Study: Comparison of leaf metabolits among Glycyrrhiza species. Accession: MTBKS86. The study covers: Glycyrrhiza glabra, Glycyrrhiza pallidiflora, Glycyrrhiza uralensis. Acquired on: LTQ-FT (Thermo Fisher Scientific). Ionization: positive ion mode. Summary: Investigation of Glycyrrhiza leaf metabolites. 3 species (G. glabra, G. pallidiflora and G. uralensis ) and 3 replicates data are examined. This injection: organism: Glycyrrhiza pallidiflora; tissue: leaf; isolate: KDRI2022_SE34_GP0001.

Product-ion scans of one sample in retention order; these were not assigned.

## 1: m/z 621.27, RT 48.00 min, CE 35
[529.35,0.023]
[533.36,0.049]
[561.30,1.000]
[562.26,0.096]
[589.25,0.097]
[593.32,0.299]
[594.43,0.030]

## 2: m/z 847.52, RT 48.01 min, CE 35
[351.29,0.088]
[519.31,1.000]
[520.37,0.022]
[569.31,0.529]
[685.40,0.028]
[691.42,0.027]
[749.37,0.026]
[777.39,0.053]

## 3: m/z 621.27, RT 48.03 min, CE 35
[529.23,0.024]
[533.32,0.054]
[561.29,1.000]
[562.23,0.065]
[589.27,0.093]
[593.33,0.284]

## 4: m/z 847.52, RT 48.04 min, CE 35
[351.30,0.087]
[519.34,1.000]
[520.36,0.027]
[569.34,0.570]
[685.43,0.038]
[691.37,0.030]
[749.45,0.027]
[777.41,0.053]

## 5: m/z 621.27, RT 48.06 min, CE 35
[529.25,0.023]
[533.30,0.044]
[561.29,1.000]
[562.28,0.085]
[589.27,0.100]
[593.33,0.280]
[594.34,0.024]

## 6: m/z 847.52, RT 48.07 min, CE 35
[351.25,0.079]
[519.34,1.000]
[569.33,0.564]
[685.47,0.028]
[691.51,0.043]
[749.47,0.025]
[777.47,0.058]

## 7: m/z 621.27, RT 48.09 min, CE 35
[529.24,0.025]
[533.30,0.046]
[561.32,1.000]
[562.34,0.064]
[589.29,0.093]
[593.32,0.291]
[594.33,0.026]

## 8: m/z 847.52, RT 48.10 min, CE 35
[351.26,0.092]
[413.23,0.023]
[499.25,0.021]
[519.33,1.000]
[520.42,0.029]
[569.34,0.587]
[685.49,0.031]
[691.48,0.040]
[749.43,0.021]
[777.42,0.053]

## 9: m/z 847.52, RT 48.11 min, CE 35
[351.28,0.085]
[499.34,0.021]
[519.32,1.000]
[520.35,0.024]
[569.31,0.611]
[685.43,0.026]
[691.41,0.036]
[777.43,0.053]

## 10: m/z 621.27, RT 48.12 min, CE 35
[529.25,0.021]
[533.32,0.048]
[561.31,1.000]
[562.28,0.079]
[589.28,0.093]
[593.32,0.277]
[594.41,0.025]

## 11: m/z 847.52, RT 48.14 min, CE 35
[351.24,0.084]
[519.33,1.000]
[520.31,0.020]
[569.33,0.660]
[570.30,0.020]
[685.53,0.028]
[691.44,0.045]
[777.42,0.058]

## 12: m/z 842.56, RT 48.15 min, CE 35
[519.42,0.077]
[520.44,0.026]
[533.33,1.000]
[534.32,0.383]
[535.40,0.390]
[549.29,0.930]
[550.31,0.364]
[551.40,0.153]
[563.34,0.033]
[679.43,0.026]
[681.56,0.029]
[745.49,0.023]
[822.41,0.029]
[823.51,0.024]
[824.37,0.022]

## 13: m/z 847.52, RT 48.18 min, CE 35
[351.21,0.087]
[499.32,0.022]
[519.32,1.000]
[520.35,0.025]
[569.30,0.782]
[570.37,0.023]
[685.49,0.034]
[691.46,0.031]
[749.51,0.025]
[777.48,0.060]

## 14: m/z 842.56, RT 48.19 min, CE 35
[331.21,0.020]
[519.30,0.066]
[533.31,0.675]
[534.30,0.347]
[535.33,0.535]
[549.32,1.000]
[550.28,0.364]
[551.37,0.128]
[563.32,0.021]
[681.52,0.033]
[745.49,0.037]
[824.44,0.022]

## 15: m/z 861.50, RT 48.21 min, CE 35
[551.38,0.047]
[677.46,0.062]
[689.38,0.172]
[705.38,0.055]
[745.49,0.042]
[757.42,0.169]
[763.45,0.025]
[775.35,1.000]
[843.46,0.103]

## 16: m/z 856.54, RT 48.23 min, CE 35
[349.40,0.148]
[435.40,0.173]
[463.32,0.136]
[475.40,0.120]
[509.44,0.099]
[513.42,0.304]
[515.62,0.096]
[525.37,0.144]
[527.46,1.000]
[543.48,0.318]
[545.31,0.171]
[549.36,0.295]
[607.47,0.648]
[609.50,0.134]
[625.43,0.385]
[797.51,0.457]
[798.49,0.364]
[838.38,0.207]

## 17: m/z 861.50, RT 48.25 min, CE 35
[551.31,0.044]
[677.43,0.061]
[689.37,0.177]
[705.38,0.053]
[745.40,0.039]
[757.40,0.164]
[763.48,0.023]
[775.37,1.000]
[843.45,0.103]

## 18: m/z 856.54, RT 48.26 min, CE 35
[333.21,0.159]
[435.38,0.186]
[475.26,0.172]
[509.39,0.144]
[513.44,0.267]
[515.39,0.148]
[526.92,0.137]
[527.52,1.000]
[543.42,0.259]
[549.25,0.429]
[607.51,0.797]
[609.43,0.309]
[625.44,0.632]
[661.45,0.169]
[797.51,0.516]
[798.56,0.450]
[838.28,0.336]
[839.45,0.138]

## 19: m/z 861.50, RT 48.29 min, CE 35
[551.30,0.043]
[677.39,0.068]
[689.37,0.165]
[705.39,0.055]
[745.44,0.041]
[757.43,0.156]
[763.43,0.024]
[775.34,1.000]
[843.45,0.107]

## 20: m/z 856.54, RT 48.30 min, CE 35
[349.40,0.195]
[435.40,0.240]
[463.40,0.144]
[509.20,0.133]
[513.44,0.241]
[515.52,0.165]
[525.51,0.225]
[527.45,1.000]
[543.26,0.264]
[549.28,0.941]
[607.45,0.735]
[609.42,0.188]
[625.47,0.525]
[769.51,0.151]
[797.46,0.563]
[798.53,0.654]
[838.59,0.163]
[839.57,0.324]

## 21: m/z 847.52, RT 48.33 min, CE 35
[351.30,0.071]
[499.27,0.029]
[519.29,0.687]
[569.31,1.000]
[570.37,0.024]
[685.57,0.027]
[691.46,0.023]
[777.54,0.046]

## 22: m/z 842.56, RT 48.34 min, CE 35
[465.42,0.030]
[519.37,0.034]
[533.29,0.797]
[534.28,0.425]
[535.30,0.488]
[549.27,1.000]
[550.28,0.237]
[551.27,0.078]
[679.39,0.028]
[680.54,0.024]
[681.56,0.031]
[745.47,0.032]
[773.46,0.038]

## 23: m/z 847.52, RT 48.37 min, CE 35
[351.23,0.059]
[413.21,0.024]
[499.38,0.026]
[519.29,0.586]
[569.30,1.000]
[570.34,0.030]
[685.48,0.026]
[691.51,0.023]
[777.42,0.050]

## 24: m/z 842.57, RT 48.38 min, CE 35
[371.32,0.021]
[533.31,1.000]
[534.32,0.405]
[535.35,0.129]
[549.32,0.596]
[550.31,0.233]
[551.29,0.038]
[679.36,0.021]
[680.41,0.023]

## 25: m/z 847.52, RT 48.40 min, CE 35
[351.28,0.055]
[499.27,0.029]
[519.30,0.549]
[569.34,1.000]
[570.40,0.022]
[685.52,0.021]
[760.51,0.034]
[777.49,0.047]

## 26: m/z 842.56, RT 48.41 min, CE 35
[533.34,1.000]
[534.29,0.399]
[535.34,0.048]
[549.29,0.574]
[550.28,0.239]
[551.36,0.021]

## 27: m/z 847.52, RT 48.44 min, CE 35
[351.32,0.045]
[499.37,0.035]
[519.33,0.469]
[536.32,0.022]
[551.26,0.021]
[569.32,1.000]
[685.52,0.021]
[691.43,0.029]
[759.45,0.021]
[760.46,0.141]
[761.53,0.074]
[777.52,0.032]
[828.57,0.044]
[829.61,0.032]

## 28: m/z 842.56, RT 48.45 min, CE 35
[533.32,1.000]
[534.30,0.368]
[535.35,0.021]
[549.30,0.730]
[550.31,0.285]
[679.40,0.026]

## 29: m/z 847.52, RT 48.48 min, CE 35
[351.35,0.052]
[499.36,0.027]
[519.33,0.448]
[535.26,0.058]
[536.31,0.091]
[537.37,0.024]
[551.36,0.061]
[552.36,0.074]
[569.34,1.000]
[691.44,0.023]
[748.45,0.062]
[749.52,0.033]
[759.66,0.131]
[760.49,0.514]
[761.45,0.215]
[777.48,0.070]
[828.52,0.181]
[829.51,0.080]

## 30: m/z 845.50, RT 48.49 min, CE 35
[535.33,0.144]
[551.30,0.120]
[683.48,0.024]
[689.39,0.029]
[707.47,0.029]
[729.43,0.025]
[747.42,0.093]
[759.42,1.000]
[775.47,0.031]
[776.43,0.023]
[827.47,0.283]

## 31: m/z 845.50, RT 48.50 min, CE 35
[535.33,0.130]
[551.29,0.122]
[689.38,0.024]
[707.38,0.034]
[729.41,0.026]
[747.42,0.104]
[759.42,1.000]
[775.45,0.031]
[776.50,0.023]
[827.45,0.312]

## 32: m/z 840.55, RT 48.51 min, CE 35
[533.31,0.890]
[549.29,1.000]
[679.46,0.038]

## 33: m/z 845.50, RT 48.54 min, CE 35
[535.29,0.133]
[551.32,0.106]
[683.45,0.025]
[689.44,0.027]
[707.39,0.036]
[729.41,0.024]
[747.42,0.116]
[759.38,1.000]
[775.44,0.032]
[776.48,0.028]
[827.51,0.295]

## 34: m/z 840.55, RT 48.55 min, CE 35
[533.28,0.753]
[549.30,1.000]
[679.49,0.039]

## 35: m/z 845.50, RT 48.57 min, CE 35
[535.35,0.126]
[551.32,0.096]
[683.51,0.023]
[689.48,0.022]
[707.44,0.034]
[729.37,0.025]
[733.53,0.020]
[747.41,0.090]
[759.42,1.000]
[775.47,0.032]
[776.38,0.028]
[827.50,0.293]

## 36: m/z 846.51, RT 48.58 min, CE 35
[535.31,0.273]
[536.37,0.072]
[551.32,0.241]
[552.30,0.062]
[683.55,0.040]
[689.35,0.028]
[707.44,0.032]
[729.43,0.028]
[730.43,0.029]
[733.49,0.030]
[747.48,0.139]
[748.49,0.087]
[759.43,1.000]
[760.47,0.699]
[775.49,0.049]
[776.40,0.062]
[827.47,0.271]
[828.55,0.243]

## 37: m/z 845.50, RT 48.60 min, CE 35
[535.41,0.128]
[551.28,0.114]
[689.40,0.030]
[707.41,0.029]
[729.43,0.028]
[747.43,0.112]
[759.42,1.000]
[775.48,0.033]
[776.41,0.026]
[827.48,0.298]

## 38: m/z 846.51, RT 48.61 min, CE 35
[535.31,0.288]
[536.34,0.081]
[551.31,0.237]
[552.37,0.071]
[683.45,0.036]
[689.38,0.026]
[690.38,0.026]
[707.32,0.051]
[729.45,0.029]
[733.47,0.026]
[747.43,0.129]
[748.42,0.091]
[759.39,1.000]
[760.46,0.633]
[775.48,0.058]
[776.43,0.048]
[827.53,0.301]
[828.53,0.214]

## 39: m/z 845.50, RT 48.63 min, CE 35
[535.32,0.130]
[551.32,0.119]
[683.50,0.022]
[689.36,0.024]
[707.39,0.030]
[729.40,0.028]
[747.43,0.102]
[759.42,1.000]
[775.44,0.032]
[827.49,0.281]

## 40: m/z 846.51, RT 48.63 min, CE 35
[535.35,0.251]
[536.37,0.063]
[551.32,0.211]
[552.31,0.066]
[683.49,0.036]
[689.51,0.032]
[690.39,0.021]
[707.35,0.039]
[729.44,0.026]
[733.51,0.028]
[747.47,0.142]
[748.47,0.066]
[759.40,1.000]
[760.46,0.442]
[775.39,0.069]
[776.45,0.046]
[827.49,0.272]
[828.50,0.168]

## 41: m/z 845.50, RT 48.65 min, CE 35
[535.46,0.120]
[551.32,0.113]
[683.53,0.022]
[689.42,0.032]
[707.38,0.031]
[729.41,0.027]
[747.47,0.102]
[759.43,1.000]
[775.45,0.032]
[776.45,0.028]
[827.48,0.280]

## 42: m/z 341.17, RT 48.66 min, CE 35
[285.02,0.519]
[323.18,1.000]

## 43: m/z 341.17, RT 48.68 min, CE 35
[285.01,0.531]
[323.15,1.000]

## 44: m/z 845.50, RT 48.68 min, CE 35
[535.40,0.134]
[551.30,0.132]
[683.50,0.025]
[689.37,0.026]
[707.37,0.028]
[747.43,0.112]
[759.42,1.000]
[775.42,0.027]
[776.32,0.026]
[827.44,0.275]

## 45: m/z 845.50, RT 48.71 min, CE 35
[519.33,0.030]
[535.31,0.172]
[551.32,0.125]
[683.50,0.023]
[689.37,0.023]
[707.31,0.034]
[729.41,0.028]
[733.48,0.023]
[747.39,0.106]
[759.48,1.000]
[775.51,0.036]
[776.48,0.023]
[827.45,0.293]

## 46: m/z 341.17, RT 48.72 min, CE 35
[285.03,0.515]
[323.20,1.000]

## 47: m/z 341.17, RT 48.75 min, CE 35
[285.04,0.536]
[323.19,1.000]

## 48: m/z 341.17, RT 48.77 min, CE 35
[285.05,0.503]
[323.17,1.000]

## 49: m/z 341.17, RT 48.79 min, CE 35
[285.03,0.544]
[323.19,1.000]

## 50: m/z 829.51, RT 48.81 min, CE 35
[465.25,0.056]
[535.31,1.000]
[759.45,0.082]

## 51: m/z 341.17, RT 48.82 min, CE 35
[285.01,0.536]
[323.17,1.000]

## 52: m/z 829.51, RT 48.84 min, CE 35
[465.35,0.052]
[535.33,1.000]
[759.45,0.098]

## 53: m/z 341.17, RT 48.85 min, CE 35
[285.10,0.533]
[323.17,1.000]

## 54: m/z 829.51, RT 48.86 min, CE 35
[465.28,0.049]
[535.34,1.000]
[759.44,0.090]

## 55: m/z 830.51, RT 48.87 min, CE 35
[465.28,0.049]
[535.32,1.000]
[536.30,0.302]
[759.42,0.078]
[760.55,0.033]

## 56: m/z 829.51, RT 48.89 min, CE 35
[465.24,0.049]
[535.31,1.000]
[759.42,0.088]

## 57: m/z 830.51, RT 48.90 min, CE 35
[465.25,0.053]
[535.33,1.000]
[536.31,0.275]
[759.44,0.076]
[760.49,0.040]

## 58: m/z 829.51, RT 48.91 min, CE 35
[465.29,0.060]
[535.30,1.000]
[759.42,0.094]

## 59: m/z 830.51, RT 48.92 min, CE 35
[465.30,0.051]
[535.34,1.000]
[536.34,0.279]
[759.44,0.075]
[760.48,0.038]

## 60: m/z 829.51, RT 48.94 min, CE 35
[465.35,0.051]
[535.31,1.000]
[536.47,0.021]
[759.42,0.085]
